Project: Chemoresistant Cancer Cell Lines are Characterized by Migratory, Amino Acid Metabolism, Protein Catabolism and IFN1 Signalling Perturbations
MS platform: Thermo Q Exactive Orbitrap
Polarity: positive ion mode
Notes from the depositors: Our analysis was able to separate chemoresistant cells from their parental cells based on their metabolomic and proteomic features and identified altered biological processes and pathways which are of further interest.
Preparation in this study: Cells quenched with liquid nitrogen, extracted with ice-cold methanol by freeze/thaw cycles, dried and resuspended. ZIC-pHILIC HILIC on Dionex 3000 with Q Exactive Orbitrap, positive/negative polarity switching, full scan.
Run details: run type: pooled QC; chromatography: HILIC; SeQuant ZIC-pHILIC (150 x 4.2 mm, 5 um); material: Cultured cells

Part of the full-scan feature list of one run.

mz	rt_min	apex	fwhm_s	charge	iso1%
191.0291	12.64	5.3e6	13	-	-
277.0895	12.64	8.4e5	10	-	-
161.1368	12.66	4.8e6	14	-	-
147.0651	12.66	3.8e6	12	-	-
129.0548	12.66	3.4e6	14	-	-
162.0942	12.66	2.4e6	17	-	-
162.0862	12.66	2.3e6	13	-	-
145.0022	12.66	1.4e6	6	-	-
162.0614	12.66	1.1e6	5	-	-
697.5386	12.66	1.1e6	38	-	-
349.7662	12.66	8.1e5	5	-	-
359.0689	12.67	2.0e6	9	-	-
162.0905	12.69	5.4e6	5	-	-
162.1309	12.69	3.2e6	16	-	-
391.2833	12.69	1.1e6	21	-	-
247.1287	12.69	1.1e6	14	-	-
166.0861	12.69	8.8e5	23	-	-
101.0598	12.69	8.8e5	10	-	-
472.3764	12.69	8.0e5	5	-	-
162.1266	12.70	5.0e6	14	-	-
162.1015	12.70	4.7e6	15	-	-
163.1099	12.70	2.9e6	14	-	-
169.0472	12.70	2.5e6	10	-	-
574.0937	12.70	2.4e6	10	-	-
164.0920	12.70	1.5e6	12	-	-
162.1703	12.70	1.4e6	4	-	-
201.5762	12.70	1.1e6	6	-	-
269.0398	12.70	8.0e5	6	-	-
950.9289	12.72	2.3e6	8	-	-
247.0577	12.72	1.7e6	8	-	-
664.1153	12.72	1.7e6	31	-	-
380.1342	12.73	7.9e5	5	-	-
453.8454	12.75	2.5e6	13	-	-
171.0891	12.75	9.4e5	19	-	-
123.0554	12.75	8.4e5	14	-	-
1069.6662	12.76	1.3e6	5	-	-
147.1150	12.76	1.2e6	17	-	-
161.0750	12.76	9.5e5	11	-	-
205.1185	12.78	2.3e6	12	-	-
314.0845	12.81	1.5e6	15	-	-
208.1181	12.81	1.1e6	31	-	-
180.8465	12.81	9.7e5	5	-	-
610.1740	12.81	8.1e5	9	-	-
262.1282	12.82	2.5e6	13	-	-
394.1720	12.82	2.1e6	16	-	-
162.0614	12.82	1.4e6	6	-	-
106.0864	12.82	1.2e6	61	-	-
220.0374	12.82	9.6e5	12	-	-
227.0486	12.82	9.3e5	12	-	-
137.0596	12.82	8.2e5	16	-	-
118.0653	12.84	2.6e6	15	-	-
951.1518	12.84	2.3e6	13	-	-
161.0921	12.84	1.4e6	22	-	-
235.9255	12.84	1.1e6	14	-	-
128.0708	12.84	8.6e5	17	-	-
182.0981	12.85	5.2e6	15	-	-
182.0547	12.85	3.5e6	6	-	-
182.1031	12.85	3.2e6	12	-	-
274.0919	12.85	3.0e6	18	-	-
223.1077	12.85	2.0e6	14	-	-
91.0543	12.85	1.8e6	16	-	-
144.9618	12.85	1.6e6	16	-	-
387.2480	12.85	1.3e6	18	-	-
257.1506	12.85	1.0e6	30	-	-
340.2811	12.85	1.0e6	7	-	-
145.0998	12.85	7.9e5	13	-	-
363.1549	12.87	5.1e6	12	1	27
285.0301	12.87	2.1e6	15	-	-
182.1445	12.87	1.7e6	8	-	-
344.0907	12.87	1.6e6	15	-	-
107.0492	12.87	1.6e6	16	-	-
95.0605	12.87	1.3e6	15	-	-
437.1328	12.87	1.3e6	18	-	-
118.0906	12.87	8.1e5	10	-	-
328.1058	12.87	8.0e5	10	-	-
184.0863	12.88	5.4e6	17	-	-
137.0792	12.88	5.1e6	16	-	-
182.0595	12.88	3.3e6	9	-	-
950.7061	12.88	2.3e6	15	-	-
244.1289	12.88	2.2e6	12	-	-
144.9667	12.88	1.7e6	7	-	-
121.0649	12.88	1.5e6	16	-	-
146.9926	12.88	1.4e6	41	-	-
632.1552	12.88	1.2e6	11	-	-
120.0525	12.88	1.1e6	11	-	-
194.0845	12.88	9.8e5	35	-	-
287.0277	12.88	8.8e5	15	-	-
174.0954	12.88	8.3e5	11	-	-
188.0353	12.90	5.2e6	12	-	-
182.1086	12.90	3.6e6	4	-	-
112.0870	12.90	2.8e6	69	-	-
145.0014	12.90	2.1e6	5	-	-
429.1008	12.90	1.8e6	12	-	-
212.1289	12.90	1.0e6	5	-	-
170.0576	12.90	1.0e6	16	-	-
413.2882	12.90	9.4e5	15	-	-
147.0845	12.90	9.0e5	15	-	-
153.0757	12.90	8.6e5	8	-	-
385.1293	12.91	3.7e6	15	-	-
182.0493	12.91	2.4e6	7	-	-
167.0568	12.91	2.0e6	14	-	-
144.9594	12.91	1.5e6	6	-	-
88.0757	12.91	1.5e6	18	-	-
162.9846	12.91	1.4e6	52	-	-
349.2643	12.91	1.3e6	27	-	-
174.0850	12.91	1.1e6	11	-	-
855.9396	12.91	1.1e6	13	-	-
197.0896	12.95	3.4e6	18	-	-
124.0869	12.95	1.6e6	46	-	-
149.0270	12.95	1.2e6	10	-	-
129.1024	12.95	8.5e5	19	-	-
229.1181	12.96	3.2e6	61	-	-
951.2673	12.96	1.3e6	5	-	-
244.0791	12.98	1.5e6	33	-	-
248.0269	12.99	2.1e6	14	-	-
220.0638	13.01	3.3e6	16	-	-
156.1020	13.01	1.9e6	15	-	-
277.0895	13.01	1.8e6	10	-	-
855.6377	13.01	1.2e6	17	-	-
191.1030	13.01	8.0e5	17	-	-
415.7764	13.02	4.0e6	66	-	-
322.1065	13.02	2.7e6	13	-	-
202.0824	13.02	2.3e6	14	-	-
290.2094	13.02	1.9e6	15	-	-
145.0276	13.02	1.2e6	46	-	-
212.1121	13.02	8.2e5	8	-	-
341.7638	13.04	1.7e6	63	-	-
279.1187	13.04	1.1e6	16	-	-
222.0972	13.04	1.1e6	45	-	-
129.0659	13.04	1.1e6	8	-	-
145.0301	13.04	9.4e5	21	-	-
241.1296	13.05	8.3e5	11	-	-
194.8858	13.07	5.0e6	63	-	-
144.9941	13.07	3.2e6	64	-	-
144.9623	13.07	2.5e6	5	-	-
147.9776	13.07	1.6e6	50	-	-
276.7278	13.07	1.4e6	17	-	-
146.9606	13.07	1.2e6	6	-	-
212.0609	13.07	8.7e5	6	-	-
134.0813	13.08	2.4e6	26	-	-
350.1204	13.08	1.5e6	23	-	-
227.6769	13.08	9.2e5	54	-	-
384.1499	13.11	2.1e6	18	-	-
192.8877	13.13	4.9e6	65	-	-
144.9703	13.13	2.9e6	73	-	-
144.9918	13.13	2.7e6	60	-	-
145.0011	13.13	2.2e6	5	-	-
269.0396	13.13	1.6e6	12	-	-
233.0631	13.13	1.3e6	15	-	-
146.9683	13.13	1.2e6	52	-	-
247.0576	13.14	5.4e6	13	-	-
144.9667	13.14	2.0e6	16	-	-
132.9647	13.14	1.7e6	94	-	-
178.0862	13.14	1.3e6	54	-	-
146.9897	13.14	1.2e6	38	-	-
175.1193	13.14	1.2e6	30	-	-
401.1762	13.14	1.1e6	17	-	-
309.1291	13.14	8.9e5	26	-	-
325.8486	13.16	2.2e6	56	-	-
328.8418	13.16	2.1e6	56	-	-
502.7107	13.16	1.3e6	52	-	-
276.1958	13.16	1.2e6	47	-	-
144.9377	13.16	1.1e6	48	-	-
414.7806	13.16	8.1e5	17	-	-
411.7799	13.17	4.1e6	57	1	9
281.8202	13.17	1.6e6	46	-	-
273.0406	13.17	1.4e6	27	-	-
156.0768	13.17	1.3e6	26	-	-
144.9346	13.17	9.4e5	52	-	-
284.1067	13.17	8.6e5	21	-	-
144.9727	13.20	2.5e6	52	-	-
212.8971	13.20	1.1e6	26	-	-
196.8844	13.20	1.1e6	46	-	-
236.9169	13.22	4.0e6	70	-	-
144.9978	13.22	2.0e6	22	-	-
323.8503	13.22	1.5e6	54	-	-
260.0957	13.22	8.7e5	14	-	-
283.8180	13.23	2.1e6	42	-	-
950.8196	13.23	2.0e6	7	-	-
144.9630	13.25	2.8e6	12	-	-
146.9607	13.25	1.2e6	13	-	-
130.0863	13.26	1.5e6	18	-	-
143.0815	13.26	1.1e6	16	-	-
201.5758	13.26	8.2e5	22	-	-
333.5695	13.28	2.5e6	9	-	-
203.1025	13.28	2.1e6	13	-	-
417.7745	13.28	1.3e6	53	-	-
504.7097	13.28	1.2e6	5	-	-
951.0397	13.28	1.0e6	7	-	-
290.1285	13.28	8.7e5	16	-	-
146.1652	13.29	1.5e6	62	-	-
950.9297	13.29	1.4e6	26	-	-
166.0664	13.29	9.1e5	11	-	-
145.0047	13.31	1.7e6	11	-	-
166.0298	13.31	9.0e5	7	-	-
688.1126	13.33	1.5e6	16	-	-
238.9144	13.33	1.2e6	43	-	-
166.0387	13.33	9.6e5	7	-	-
334.0708	13.33	9.2e5	8	-	-
210.8988	13.34	1.0e6	59	-	-
